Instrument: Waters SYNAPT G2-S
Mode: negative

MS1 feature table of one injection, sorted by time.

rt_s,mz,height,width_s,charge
191,534.840,4.0e2,35,-
191,232.924,3.4e2,33,-
192,382.895,4.6e2,24,-
193,339.867,1.1e3,40,-
193,186.929,5.8e2,52,-
193,326.902,4.5e2,22,-
194,243.044,9.8e2,11,-
194,398.866,8.4e2,60,-
194,117.056,6.7e2,12,-
194,247.014,3.8e2,6,-
195,670.812,3.9e2,6,-
196,172.991,1.8e3,8,-
196,366.080,8.0e2,6,-
196,224.938,7.2e2,48,-
196,228.892,3.8e2,10,-
196,435.854,3.4e2,25,-
197,204.051,5.3e2,4,-
197,204.053,3.8e2,21,-
198,248.079,2.0e3,7,1
198,639.175,1.7e3,5,-
198,661.155,7.3e2,7,-
198,683.137,7.2e2,6,-
198,107.037,4.2e2,5,-
198,392.849,3.8e2,9,-
200,295.139,9.4e2,6,-
200,466.887,4.1e2,12,-
201,323.088,1.9e3,5,-
202,650.866,3.4e2,22,-
204,167.033,2.3e3,6,-
204,235.020,1.4e3,5,-
204,303.007,7.3e2,7,-
204,229.004,6.2e2,10,-
204,370.994,4.3e2,9,-
204,145.051,4.0e2,10,-
205,333.041,6.4e2,3,-
206,504.087,1.0e3,5,-
206,102.957,6.3e2,28,-
206,281.250,3.4e2,12,-
207,526.069,3.4e2,4,-
208,249.038,1.9e3,5,-
